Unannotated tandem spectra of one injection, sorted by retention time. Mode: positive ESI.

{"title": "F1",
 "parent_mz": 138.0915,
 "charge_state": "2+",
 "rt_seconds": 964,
 "data": [[71.884, 5], [71.905, 6], [74.978, 5], [77.938, 6], [78.270, 8], [78.294, 8], [81.785, 6], [85.547, 6], [91.055, 14], [93.071, 7], [103.055, 15], [121.065, 100], [135.193, 5], [138.092, 14]]}

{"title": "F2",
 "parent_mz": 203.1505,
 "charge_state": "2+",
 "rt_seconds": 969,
 "data": [[70.066, 58], [71.061, 24], [72.081, 3], [84.081, 7], [88.087, 14], [112.112, 7], [115.087, 10], [116.071, 30], [129.139, 15], [133.097, 21], [154.888, 3], [158.129, 9], [172.108, 32], [203.151, 100]]}

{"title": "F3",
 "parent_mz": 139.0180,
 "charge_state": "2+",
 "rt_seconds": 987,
 "data": [[56.966, 13], [72.305, 3], [72.332, 3], [75.417, 4], [75.441, 3], [75.445, 3], [78.734, 5], [78.759, 3], [78.764, 3], [86.053, 3], [86.361, 4], [92.058, 8], [104.058, 11], [122.068, 100]]}

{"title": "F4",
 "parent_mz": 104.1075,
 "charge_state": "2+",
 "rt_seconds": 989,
 "data": [[58.066, 5], [60.082, 23], [69.034, 2], [72.520, 2], [72.577, 1], [75.637, 1], [78.964, 2], [79.024, 2], [86.060, 6], [87.045, 8], [90.364, 1], [96.220, 1], [104.107, 100], [107.872, 1]]}

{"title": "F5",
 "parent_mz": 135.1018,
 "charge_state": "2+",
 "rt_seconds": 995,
 "data": [[72.699, 24], [73.066, 100], [75.655, 25], [75.749, 25], [77.936, 25], [79.003, 29], [79.079, 21], [79.084, 26], [79.110, 24], [79.136, 23], [82.526, 21], [86.438, 24], [121.779, 27], [138.556, 22]]}

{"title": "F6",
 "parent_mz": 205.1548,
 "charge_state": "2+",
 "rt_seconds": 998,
 "data": [[72.576, 2], [72.617, 2], [75.696, 3], [76.077, 3], [77.936, 2], [79.020, 3], [79.076, 2], [82.570, 3], [84.081, 86], [86.355, 2], [130.086, 62], [155.086, 2], [160.133, 4], [205.155, 100]]}

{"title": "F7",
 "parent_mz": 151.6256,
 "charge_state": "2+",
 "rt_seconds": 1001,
 "data": [[58.066, 31], [59.074, 23], [60.082, 3], [72.082, 1], [74.061, 3], [78.361, 1], [78.387, 1], [78.441, 1], [84.081, 5], [85.642, 1], [114.128, 5], [128.623, 8], [140.107, 1], [151.626, 100]]}

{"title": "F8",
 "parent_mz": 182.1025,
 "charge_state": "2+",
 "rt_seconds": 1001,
 "data": [[60.045, 4], [69.034, 8], [78.671, 1], [78.709, 2], [85.029, 2], [85.997, 1], [103.039, 2], [110.060, 2], [111.045, 2], [117.055, 1], [129.055, 6], [154.428, 2], [164.092, 13], [182.102, 100]]}

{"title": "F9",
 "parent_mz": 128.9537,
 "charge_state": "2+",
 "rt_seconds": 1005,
 "data": [[62.983, 16], [75.160, 2], [78.360, 2], [78.438, 2], [78.448, 3], [78.462, 3], [78.468, 3], [84.082, 2], [85.738, 2], [85.760, 2], [86.352, 2], [94.125, 2], [96.213, 2], [128.954, 100]]}

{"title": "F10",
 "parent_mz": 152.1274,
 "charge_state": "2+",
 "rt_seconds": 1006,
 "data": [[58.066, 24], [59.050, 2], [59.070, 5], [59.074, 20], [60.077, 4], [60.082, 2], [73.066, 4], [74.061, 2], [114.128, 3], [115.131, 2], [129.125, 7], [134.061, 2], [135.102, 2], [152.127, 100]]}

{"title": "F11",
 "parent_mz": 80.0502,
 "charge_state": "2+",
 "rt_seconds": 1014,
 "data": [[53.039, 1], [80.050, 100]]}

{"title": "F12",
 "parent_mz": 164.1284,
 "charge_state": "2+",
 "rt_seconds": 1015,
 "data": [[58.066, 9], [72.655, 1], [79.166, 1], [79.214, 1], [82.014, 4], [86.357, 1], [86.461, 1], [88.076, 4], [100.025, 18], [102.092, 6], [118.035, 5], [120.102, 8], [123.040, 2], [164.128, 100]]}

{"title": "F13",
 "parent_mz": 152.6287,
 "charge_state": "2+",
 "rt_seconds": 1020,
 "data": [[58.066, 28], [59.069, 8], [59.074, 19], [60.077, 5], [60.082, 2], [72.697, 2], [72.806, 2], [77.931, 1], [79.280, 1], [84.081, 3], [114.128, 2], [115.132, 1], [129.626, 6], [152.629, 100]]}

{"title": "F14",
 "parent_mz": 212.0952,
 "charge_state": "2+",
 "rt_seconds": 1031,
 "data": [[58.066, 6], [59.050, 1], [72.082, 4], [88.076, 1], [90.092, 3], [123.011, 3], [168.069, 1], [212.095, 100]]}

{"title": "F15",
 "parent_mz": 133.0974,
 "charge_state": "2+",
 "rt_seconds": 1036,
 "data": [[70.066, 100], [78.987, 1], [79.013, 1], [79.024, 1], [115.087, 7], [116.071, 44], [133.098, 3]]}

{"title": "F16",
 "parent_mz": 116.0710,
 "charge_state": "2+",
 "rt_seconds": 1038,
 "data": [[70.066, 100], [116.071, 27]]}

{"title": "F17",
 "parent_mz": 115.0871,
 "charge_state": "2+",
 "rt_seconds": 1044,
 "data": [[70.066, 100], [87.092, 1], [97.076, 6], [115.087, 26]]}

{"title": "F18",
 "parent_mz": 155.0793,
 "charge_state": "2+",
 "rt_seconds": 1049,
 "data": [[75.040, 9], [78.313, 10], [78.335, 9], [85.586, 10], [85.665, 10], [89.748, 9], [94.079, 9], [96.216, 11], [98.658, 9], [107.867, 9], [114.091, 11], [133.078, 10], [138.053, 94], [155.079, 100]]}

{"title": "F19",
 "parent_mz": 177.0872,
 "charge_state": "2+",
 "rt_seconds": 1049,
 "data": [[70.066, 100], [71.050, 2], [72.190, 2], [78.639, 2], [85.915, 2], [104.005, 2], [107.869, 2], [114.056, 2], [115.087, 18], [116.071, 77], [133.097, 10], [160.097, 12], [177.087, 9], [182.320, 2]]}

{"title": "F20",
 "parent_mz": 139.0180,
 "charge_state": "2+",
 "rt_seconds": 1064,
 "data": [[56.966, 19], [64.407, 6], [70.688, 6], [71.927, 6], [81.828, 6], [85.651, 6], [89.616, 5], [94.074, 7], [104.058, 10], [107.864, 5], [121.065, 7], [122.068, 100], [133.000, 5], [159.046, 7]]}

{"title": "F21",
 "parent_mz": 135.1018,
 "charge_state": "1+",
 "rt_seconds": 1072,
 "data": [[70.066, 24], [73.066, 100], [77.938, 22], [78.095, 33]]}

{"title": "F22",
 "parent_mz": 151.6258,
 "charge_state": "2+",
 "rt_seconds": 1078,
 "data": [[58.066, 30], [59.074, 23], [60.082, 3], [72.466, 1], [74.061, 4], [78.840, 2], [78.937, 1], [78.943, 1], [82.482, 1], [84.082, 4], [94.731, 1], [114.128, 3], [128.623, 8], [151.626, 100]]}

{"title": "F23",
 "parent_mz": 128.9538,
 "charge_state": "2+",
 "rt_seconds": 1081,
 "data": [[58.361, 3], [62.982, 21], [74.842, 3], [74.897, 3], [77.940, 3], [78.156, 3], [81.640, 3], [81.791, 3], [85.391, 3], [93.920, 3], [107.873, 4], [121.781, 3], [128.954, 100], [147.083, 3]]}

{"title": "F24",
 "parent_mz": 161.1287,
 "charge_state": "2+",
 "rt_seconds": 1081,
 "data": [[70.066, 100], [72.082, 8], [74.479, 2], [77.677, 2], [77.737, 2], [84.081, 19], [84.964, 2], [85.106, 2], [86.357, 2], [93.194, 2], [102.842, 2], [130.086, 92], [144.102, 18], [161.128, 21]]}

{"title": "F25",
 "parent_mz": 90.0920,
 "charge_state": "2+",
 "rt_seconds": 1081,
 "data": [[55.055, 100], [63.875, 3], [66.276, 4], [69.013, 4], [69.075, 4], [72.039, 4], [72.082, 58], [73.066, 69], [74.946, 4], [78.384, 4], [78.388, 4], [86.355, 4], [90.092, 31], [107.870, 4]]}

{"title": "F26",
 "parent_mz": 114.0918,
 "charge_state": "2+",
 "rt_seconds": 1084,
 "data": [[68.050, 5], [69.071, 5], [69.496, 1], [70.689, 1], [72.421, 2], [75.563, 1], [78.852, 1], [78.857, 2], [78.883, 1], [78.888, 1], [79.055, 8], [96.082, 6], [97.065, 2], [114.092, 100]]}

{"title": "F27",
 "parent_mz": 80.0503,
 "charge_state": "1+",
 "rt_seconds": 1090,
 "data": [[53.039, 1], [80.050, 100]]}

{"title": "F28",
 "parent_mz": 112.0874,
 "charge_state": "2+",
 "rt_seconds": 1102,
 "data": [[68.050, 8], [69.215, 1], [72.128, 1], [72.149, 1], [75.164, 1], [78.535, 2], [82.039, 1], [83.061, 7], [85.842, 1], [94.203, 1], [95.061, 100], [96.216, 1], [112.087, 32], [121.776, 1]]}

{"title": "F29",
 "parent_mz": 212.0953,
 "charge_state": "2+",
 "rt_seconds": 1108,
 "data": [[58.066, 5], [59.050, 1], [70.066, 1], [72.082, 4], [88.076, 2], [90.092, 3], [123.011, 3], [168.069, 1], [212.095, 100]]}

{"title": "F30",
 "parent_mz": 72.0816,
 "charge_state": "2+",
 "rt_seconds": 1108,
 "data": [[55.055, 1], [72.082, 100], [77.934, 1], [86.352, 1]]}

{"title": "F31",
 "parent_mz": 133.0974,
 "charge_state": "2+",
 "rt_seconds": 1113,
 "data": [[50.252, 2], [70.066, 100], [77.937, 3], [77.981, 2], [78.155, 2], [81.627, 2], [81.659, 2], [85.422, 2], [89.202, 2], [107.868, 2], [115.087, 6], [116.071, 47], [133.098, 3], [150.687, 2]]}

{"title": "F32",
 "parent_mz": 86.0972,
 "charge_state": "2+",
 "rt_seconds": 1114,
 "data": [[54.862, 1], [68.984, 1], [69.071, 5], [69.203, 1], [72.042, 1], [72.046, 1], [72.213, 1], [75.050, 1], [75.100, 1], [77.940, 1], [78.446, 1], [78.594, 1], [86.097, 100], [94.069, 1]]}

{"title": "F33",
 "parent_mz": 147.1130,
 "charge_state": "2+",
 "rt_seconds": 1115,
 "data": [[70.066, 100], [72.368, 6], [75.480, 6], [75.519, 5], [75.548, 6], [75.553, 6], [78.815, 5], [78.900, 5], [82.382, 5], [82.448, 5], [86.240, 5], [86.356, 5], [130.087, 60], [154.640, 5]]}

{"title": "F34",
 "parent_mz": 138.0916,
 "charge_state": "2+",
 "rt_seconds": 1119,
 "data": [[64.414, 4], [74.867, 4], [74.878, 3], [78.157, 3], [78.269, 4], [81.680, 3], [85.415, 3], [91.055, 10], [93.071, 10], [93.748, 3], [93.895, 3], [95.050, 4], [103.055, 13], [121.065, 100]]}

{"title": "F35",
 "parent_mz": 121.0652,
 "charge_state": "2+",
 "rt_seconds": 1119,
 "data": [[53.039, 7], [75.233, 1], [75.256, 1], [77.039, 5], [78.541, 1], [82.094, 1], [85.848, 1], [91.055, 24], [93.070, 27], [95.050, 14], [103.055, 37], [105.045, 11], [107.873, 1], [121.065, 100]]}

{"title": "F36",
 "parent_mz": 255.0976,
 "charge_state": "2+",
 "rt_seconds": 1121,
 "data": [[57.034, 2], [72.153, 1], [73.029, 1], [75.257, 1], [78.035, 2], [80.050, 5], [85.029, 1], [96.045, 1], [106.029, 3], [115.039, 1], [123.056, 100], [133.050, 4]]}

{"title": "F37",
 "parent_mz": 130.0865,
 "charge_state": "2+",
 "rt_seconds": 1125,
 "data": [[70.066, 100], [75.491, 1], [75.541, 1], [75.548, 1], [77.937, 1], [78.855, 1], [78.860, 2], [78.913, 2], [78.995, 1], [82.403, 1], [84.081, 6], [86.191, 2], [121.776, 1], [130.086, 48]]}

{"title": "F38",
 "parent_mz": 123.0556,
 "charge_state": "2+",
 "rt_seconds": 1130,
 "data": [[75.563, 1], [75.623, 1], [77.934, 1], [78.035, 2], [78.878, 1], [78.947, 2], [80.050, 23], [82.015, 2], [82.428, 1], [96.045, 7], [100.025, 12], [106.029, 6], [118.035, 4], [123.056, 100]]}

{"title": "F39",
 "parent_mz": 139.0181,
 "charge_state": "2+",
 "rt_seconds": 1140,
 "data": [[56.966, 100], [71.863, 32], [71.873, 27], [75.125, 26], [78.242, 32], [78.343, 32], [78.382, 27], [78.436, 26], [81.850, 30], [81.859, 26], [85.624, 27], [85.714, 26], [89.653, 29], [121.777, 36]]}

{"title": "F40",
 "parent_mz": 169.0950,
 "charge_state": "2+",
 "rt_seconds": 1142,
 "data": [[74.768, 6], [78.052, 6], [78.097, 7], [78.177, 6], [81.528, 5], [81.691, 6], [85.366, 5], [85.384, 6], [85.413, 6], [85.447, 5], [86.353, 7], [134.060, 19], [152.070, 47], [169.095, 100]]}

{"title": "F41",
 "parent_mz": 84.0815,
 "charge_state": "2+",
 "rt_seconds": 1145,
 "data": [[55.055, 1], [56.050, 15], [67.055, 2], [69.534, 1], [69.546, 1], [72.457, 1], [72.474, 1], [72.504, 1], [78.914, 1], [78.989, 1], [82.475, 1], [84.082, 100], [96.218, 1], [99.280, 1]]}

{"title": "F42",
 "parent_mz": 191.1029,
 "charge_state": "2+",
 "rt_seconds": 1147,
 "data": [[56.050, 7], [67.055, 2], [75.161, 2], [78.444, 2], [78.466, 2], [81.970, 2], [81.992, 2], [84.081, 100], [86.358, 2], [128.071, 2], [129.103, 5], [130.087, 72], [147.113, 29], [191.103, 12]]}

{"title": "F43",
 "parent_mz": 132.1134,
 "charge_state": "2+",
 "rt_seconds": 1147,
 "data": [[55.055, 12], [72.081, 49], [72.240, 11], [75.343, 8], [78.657, 11], [82.188, 8], [85.968, 9], [85.990, 8], [86.097, 69], [98.061, 78], [100.382, 8], [115.087, 100], [132.113, 10], [154.349, 8]]}

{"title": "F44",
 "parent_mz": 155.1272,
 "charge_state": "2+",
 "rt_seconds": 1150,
 "data": [[60.057, 6], [69.703, 1], [69.708, 1], [72.636, 2], [75.759, 1], [79.068, 1], [79.087, 1], [79.093, 1], [82.645, 1], [86.437, 1], [86.443, 1], [90.095, 100], [137.104, 56], [155.127, 10]]}

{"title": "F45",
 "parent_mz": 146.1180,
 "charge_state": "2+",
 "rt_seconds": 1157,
 "data": [[67.055, 19], [75.552, 3], [75.563, 5], [78.873, 5], [78.884, 4], [82.336, 4], [82.430, 4], [90.259, 4], [91.055, 15], [93.071, 48], [95.050, 4], [111.081, 40], [129.091, 20], [146.118, 100]]}

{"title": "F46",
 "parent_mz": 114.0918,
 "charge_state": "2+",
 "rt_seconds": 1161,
 "data": [[67.055, 1], [68.050, 1], [69.071, 5], [72.642, 1], [72.691, 1], [75.823, 1], [79.055, 7], [79.065, 1], [79.149, 1], [79.212, 1], [79.219, 1], [96.081, 4], [97.065, 1], [114.092, 100]]}

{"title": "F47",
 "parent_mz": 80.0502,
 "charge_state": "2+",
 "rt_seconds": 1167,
 "data": [[53.039, 2], [80.050, 100]]}

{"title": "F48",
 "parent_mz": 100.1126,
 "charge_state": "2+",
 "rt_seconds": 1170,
 "data": [[55.055, 66], [56.050, 18], [61.077, 4], [66.839, 4], [72.535, 4], [72.659, 4], [72.669, 5], [77.940, 5], [79.041, 5], [82.066, 13], [83.061, 5], [83.086, 100], [100.113, 36], [107.874, 5]]}

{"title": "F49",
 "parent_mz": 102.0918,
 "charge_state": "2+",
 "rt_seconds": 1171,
 "data": [[56.051, 3], [57.071, 23], [58.933, 3], [66.339, 3], [67.055, 28], [75.051, 3], [75.240, 3], [77.940, 3], [78.391, 4], [78.459, 3], [82.079, 3], [84.082, 21], [85.066, 100], [102.092, 43]]}

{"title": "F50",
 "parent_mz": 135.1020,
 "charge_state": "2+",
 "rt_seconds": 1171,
 "data": [[65.963, 21], [70.690, 24], [72.314, 23], [73.066, 100], [75.363, 30], [75.445, 21], [78.575, 25], [78.586, 19], [78.606, 22], [78.738, 20], [85.902, 23], [86.356, 25], [107.873, 30], [132.291, 20]]}

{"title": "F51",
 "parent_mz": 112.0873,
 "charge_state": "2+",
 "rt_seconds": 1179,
 "data": [[68.050, 7], [83.061, 8], [95.061, 100], [112.087, 36]]}

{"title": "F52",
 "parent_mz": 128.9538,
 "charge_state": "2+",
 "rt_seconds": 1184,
 "data": [[54.124, 3], [62.983, 20], [72.521, 3], [72.525, 3], [72.590, 3], [72.662, 3], [75.624, 3], [82.540, 3], [82.556, 3], [83.069, 4], [84.081, 28], [86.295, 3], [99.403, 3], [128.954, 100]]}

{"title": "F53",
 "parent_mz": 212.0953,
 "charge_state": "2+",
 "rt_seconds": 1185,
 "data": [[58.066, 5], [59.050, 1], [72.082, 4], [88.077, 1], [90.092, 3], [123.011, 3], [168.069, 1], [212.095, 100]]}

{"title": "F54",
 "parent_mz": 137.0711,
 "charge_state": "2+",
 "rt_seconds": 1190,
 "data": [[67.055, 1], [78.181, 1], [78.206, 1], [78.250, 1], [78.254, 1], [78.322, 1], [81.773, 1], [85.474, 1], [85.529, 1], [92.050, 3], [94.066, 16], [96.045, 3], [110.060, 5], [137.071, 100]]}

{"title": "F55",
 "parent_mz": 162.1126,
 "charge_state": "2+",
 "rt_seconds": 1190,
 "data": [[77.990, 7], [79.055, 75], [81.071, 58], [81.493, 6], [83.050, 8], [85.066, 12], [85.138, 6], [85.243, 6], [91.055, 6], [109.065, 21], [127.076, 59], [144.102, 7], [145.086, 38], [162.113, 100]]}

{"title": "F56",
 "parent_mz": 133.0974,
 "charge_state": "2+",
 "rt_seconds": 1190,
 "data": [[54.128, 5], [58.937, 5], [70.066, 100], [71.936, 5], [75.038, 5], [77.946, 6], [78.403, 5], [85.616, 6], [85.624, 5], [86.367, 6], [89.665, 5], [94.084, 5], [116.071, 44], [153.837, 7]]}

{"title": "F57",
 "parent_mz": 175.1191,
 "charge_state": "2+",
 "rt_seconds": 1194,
 "data": [[60.057, 38], [70.066, 86], [72.082, 2], [72.464, 2], [72.485, 2], [75.581, 3], [78.904, 3], [78.928, 2], [82.451, 2], [86.242, 2], [116.071, 31], [130.098, 14], [158.092, 12], [175.119, 100]]}

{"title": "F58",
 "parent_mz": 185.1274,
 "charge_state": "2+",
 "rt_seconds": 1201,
 "data": [[64.051, 29], [72.415, 2], [75.076, 69], [75.549, 2], [77.092, 2], [78.844, 2], [78.868, 2], [78.991, 2], [120.095, 2], [122.085, 26], [138.105, 10], [154.707, 2], [167.104, 12], [185.127, 100]]}

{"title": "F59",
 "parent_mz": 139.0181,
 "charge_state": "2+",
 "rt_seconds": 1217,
 "data": [[56.966, 100], [75.684, 15], [78.908, 17], [78.933, 16], [79.007, 17], [79.148, 15], [82.475, 15], [82.480, 14], [82.679, 15], [86.267, 16], [86.357, 23], [86.413, 15], [90.383, 15], [154.905, 20]]}

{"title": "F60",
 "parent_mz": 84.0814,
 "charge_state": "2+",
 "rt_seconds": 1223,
 "data": [[56.050, 13], [67.055, 1], [72.472, 1], [72.477, 1], [72.497, 1], [72.503, 1], [72.507, 1], [75.589, 1], [75.616, 1], [77.941, 1], [78.797, 1], [84.081, 100], [86.250, 1], [99.394, 1]]}

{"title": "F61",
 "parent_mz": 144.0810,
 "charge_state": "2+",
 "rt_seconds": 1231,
 "data": [[72.550, 1], [72.555, 1], [72.618, 1], [77.940, 1], [78.998, 1], [82.546, 1], [82.601, 1], [91.055, 1], [115.055, 6], [117.058, 2], [117.070, 8], [144.081, 100], [154.940, 1], [155.061, 3]]}

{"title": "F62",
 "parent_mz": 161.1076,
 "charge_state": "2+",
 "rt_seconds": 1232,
 "data": [[78.690, 1], [78.740, 1], [107.885, 1], [115.055, 2], [117.070, 5], [143.074, 5], [144.081, 100], [154.800, 1], [155.061, 1]]}

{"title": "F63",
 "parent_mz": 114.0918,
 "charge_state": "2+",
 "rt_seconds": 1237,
 "data": [[68.050, 2], [69.071, 5], [69.635, 1], [72.524, 1], [78.888, 1], [78.969, 1], [79.055, 7], [79.083, 1], [86.363, 2], [90.381, 1], [96.081, 5], [96.224, 2], [97.065, 2], [114.092, 100]]}

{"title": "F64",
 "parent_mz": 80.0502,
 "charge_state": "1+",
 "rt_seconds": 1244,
 "data": [[53.039, 2], [80.050, 100]]}

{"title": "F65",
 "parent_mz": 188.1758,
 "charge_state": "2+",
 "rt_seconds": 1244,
 "data": [[58.066, 3], [72.045, 2], [72.082, 100], [75.350, 2], [84.081, 3], [85.863, 2], [86.364, 2], [100.076, 63], [117.102, 19], [121.785, 2], [154.222, 2], [159.069, 2], [171.149, 61], [188.176, 96]]}

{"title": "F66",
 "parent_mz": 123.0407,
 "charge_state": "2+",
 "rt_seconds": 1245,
 "data": [[72.493, 9], [72.553, 12], [72.578, 10], [75.596, 9], [75.612, 10], [75.671, 11], [75.698, 9], [80.050, 31], [86.365, 11], [96.046, 12], [99.492, 10], [100.025, 100], [107.882, 10], [118.036, 34]]}

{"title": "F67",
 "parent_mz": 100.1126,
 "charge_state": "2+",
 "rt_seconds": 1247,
 "data": [[55.055, 55], [58.941, 3], [66.706, 3], [69.605, 3], [72.378, 3], [72.426, 3], [72.540, 3], [75.425, 3], [77.947, 3], [82.375, 3], [83.086, 100], [86.023, 3], [86.337, 3], [100.113, 37]]}

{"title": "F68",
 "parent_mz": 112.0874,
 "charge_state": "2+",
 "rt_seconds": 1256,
 "data": [[68.050, 7], [72.392, 2], [72.474, 2], [75.522, 2], [77.944, 2], [78.811, 2], [78.836, 2], [78.856, 2], [78.881, 2], [78.903, 2], [83.061, 9], [95.061, 100], [104.317, 2], [112.087, 41]]}

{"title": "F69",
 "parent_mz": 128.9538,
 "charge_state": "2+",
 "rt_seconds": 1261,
 "data": [[62.983, 19], [69.458, 2], [72.311, 2], [72.588, 2], [75.491, 2], [77.940, 2], [78.783, 2], [78.789, 2], [78.809, 3], [78.946, 2], [78.954, 2], [99.189, 2], [107.878, 2], [128.954, 100]]}

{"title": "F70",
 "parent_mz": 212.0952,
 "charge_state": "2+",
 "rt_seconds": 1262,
 "data": [[58.066, 6], [59.050, 1], [72.082, 4], [78.895, 1], [88.076, 2], [90.092, 3], [123.011, 3], [168.069, 1], [212.095, 100]]}

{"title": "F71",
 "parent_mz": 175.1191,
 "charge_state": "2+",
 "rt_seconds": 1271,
 "data": [[60.056, 33], [70.066, 78], [72.082, 3], [72.468, 3], [78.906, 3], [78.911, 3], [78.935, 2], [86.356, 2], [90.308, 3], [116.071, 30], [121.778, 2], [130.098, 8], [158.093, 12], [175.119, 100]]}

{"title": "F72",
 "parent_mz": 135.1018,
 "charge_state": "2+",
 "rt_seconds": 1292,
 "data": [[72.467, 24], [72.471, 25], [73.066, 100], [75.532, 23], [75.610, 25], [75.614, 22], [78.906, 26], [78.910, 29], [82.454, 32], [82.494, 22], [86.276, 26], [89.060, 25], [109.811, 25], [138.561, 23]]}

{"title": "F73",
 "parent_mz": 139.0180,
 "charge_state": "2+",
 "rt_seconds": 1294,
 "data": [[50.627, 12], [56.965, 100], [59.519, 14], [69.210, 13], [70.697, 14], [72.618, 15], [82.237, 16], [96.219, 13], [109.590, 15], [145.515, 15]]}

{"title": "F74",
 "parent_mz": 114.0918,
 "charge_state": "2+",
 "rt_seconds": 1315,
 "data": [[69.071, 5], [72.081, 1], [72.532, 2], [75.654, 1], [75.665, 1], [78.977, 2], [78.989, 1], [79.055, 8], [86.321, 1], [90.380, 1], [96.081, 4], [97.065, 1], [114.092, 100], [115.719, 1]]}

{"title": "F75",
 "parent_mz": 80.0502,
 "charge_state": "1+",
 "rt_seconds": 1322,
 "data": [[53.040, 2], [80.050, 100]]}

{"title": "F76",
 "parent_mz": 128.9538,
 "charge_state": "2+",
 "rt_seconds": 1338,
 "data": [[54.123, 2], [62.983, 18], [72.482, 2], [72.562, 2], [72.621, 2], [75.556, 2], [75.564, 2], [77.938, 2], [79.070, 2], [79.120, 2], [82.476, 2], [86.392, 2], [96.219, 2], [128.954, 100]]}

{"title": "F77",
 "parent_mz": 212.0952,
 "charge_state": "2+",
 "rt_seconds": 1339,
 "data": [[58.066, 6], [59.050, 1], [72.082, 4], [88.076, 2], [90.092, 3], [123.011, 4], [168.069, 1], [212.095, 100]]}

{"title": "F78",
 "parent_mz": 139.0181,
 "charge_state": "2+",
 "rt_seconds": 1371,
 "data": [[56.966, 100], [69.572, 18], [69.636, 19], [70.699, 21], [72.473, 21], [72.502, 20], [72.517, 17], [72.549, 22], [75.666, 20], [75.672, 19], [77.945, 17], [78.980, 19], [78.995, 18], [86.289, 18]]}

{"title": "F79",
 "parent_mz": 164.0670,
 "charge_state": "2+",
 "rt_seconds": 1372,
 "data": [[77.940, 2], [78.958, 2], [79.036, 2], [79.056, 2], [82.014, 19], [82.559, 3], [86.356, 3], [96.224, 2], [100.025, 100], [107.875, 3], [118.035, 30], [123.040, 13], [141.051, 7], [154.794, 3]]}

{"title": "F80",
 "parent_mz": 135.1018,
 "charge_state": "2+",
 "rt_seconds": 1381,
 "data": [[72.670, 34], [73.066, 100], [75.729, 37], [75.782, 32], [75.796, 29], [75.824, 33], [78.908, 34], [79.017, 32], [86.356, 37], [90.572, 29], [94.937, 32], [102.115, 29], [132.673, 35], [154.773, 31]]}

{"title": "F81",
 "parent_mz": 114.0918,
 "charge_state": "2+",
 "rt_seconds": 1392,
 "data": [[68.050, 2], [69.071, 6], [72.524, 2], [75.554, 1], [75.637, 1], [78.874, 1], [78.963, 1], [79.055, 6], [90.363, 1], [96.081, 5], [96.223, 1], [97.065, 1], [114.092, 100], [132.788, 1]]}

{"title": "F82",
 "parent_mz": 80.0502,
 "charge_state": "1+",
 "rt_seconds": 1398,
 "data": [[53.039, 2], [80.050, 100]]}

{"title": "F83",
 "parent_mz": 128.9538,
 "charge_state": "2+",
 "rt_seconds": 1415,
 "data": [[62.982, 19], [72.452, 3], [72.460, 2], [72.497, 2], [75.567, 2], [77.937, 2], [78.893, 2], [78.898, 3], [78.922, 2], [82.484, 2], [86.358, 3], [94.638, 2], [121.778, 3], [128.954, 100]]}

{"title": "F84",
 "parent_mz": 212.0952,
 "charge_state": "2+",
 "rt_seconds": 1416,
 "data": [[58.066, 5], [72.081, 4], [88.077, 1], [90.092, 3], [123.011, 3], [168.069, 1], [212.095, 100]]}

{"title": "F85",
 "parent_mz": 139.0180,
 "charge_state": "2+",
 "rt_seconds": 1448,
 "data": [[56.966, 100], [69.503, 21], [72.426, 26], [72.600, 22], [75.543, 22], [75.584, 23], [75.593, 21], [77.936, 20], [78.860, 27], [78.885, 20], [78.913, 21], [82.440, 22], [107.868, 21], [154.696, 20]]}

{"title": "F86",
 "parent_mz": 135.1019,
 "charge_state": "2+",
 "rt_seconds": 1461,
 "data": [[54.115, 25], [69.506, 26], [72.540, 25], [73.066, 100], [78.582, 25], [78.990, 29], [82.577, 25], [86.343, 32], [96.202, 26], [96.208, 25], [121.760, 38], [132.609, 28], [154.651, 33], [154.666, 28]]}

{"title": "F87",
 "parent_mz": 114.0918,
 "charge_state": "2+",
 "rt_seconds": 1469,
 "data": [[55.055, 1], [69.071, 6], [69.540, 1], [69.582, 1], [72.418, 1], [72.486, 1], [75.532, 1], [75.605, 1], [78.851, 1], [78.928, 1], [79.055, 8], [86.181, 1], [96.081, 6], [114.092, 100]]}

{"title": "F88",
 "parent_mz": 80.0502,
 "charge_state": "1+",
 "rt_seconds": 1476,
 "data": [[53.039, 1], [80.050, 100]]}

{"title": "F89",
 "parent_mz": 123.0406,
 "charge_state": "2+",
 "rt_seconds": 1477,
 "data": [[72.248, 8], [72.378, 10], [75.350, 8], [77.934, 10], [78.525, 9], [78.663, 11], [78.671, 8], [80.050, 30], [82.014, 11], [86.355, 10], [96.218, 8], [99.029, 9], [100.025, 100], [118.036, 30]]}

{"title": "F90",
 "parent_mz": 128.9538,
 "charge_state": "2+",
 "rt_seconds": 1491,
 "data": [[62.983, 22], [72.323, 2], [72.351, 1], [72.361, 2], [75.646, 1], [78.774, 1], [78.896, 1], [78.942, 2], [79.016, 2], [86.318, 2], [86.360, 2], [99.376, 1], [128.954, 100], [136.328, 1]]}

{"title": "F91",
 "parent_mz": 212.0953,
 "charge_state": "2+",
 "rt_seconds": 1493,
 "data": [[58.066, 5], [72.082, 4], [88.076, 1], [90.092, 3], [123.011, 3], [168.069, 1], [212.095, 100]]}

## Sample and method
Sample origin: Homo sapiens
MS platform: Thermo Q Exactive HF hybrid Orbitrap
Study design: Global polar stool metabolomics in children at high risk of peanut allergy, comparing those who developed peanut allergy with those who stayed tolerant. Stool was sampled in infancy and again in mid-childhood from the same children.
Clinical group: not peanut allergic (tolerant)
Time: infancy
Material: feces
Run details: chromatography: HILIC; SeQuant ZIC-pHILIC (150 x 2.1 mm,5um); allergic infant: Tolerant infant
Project: Stool global metabolite levels in peanut allergy (Part 2)
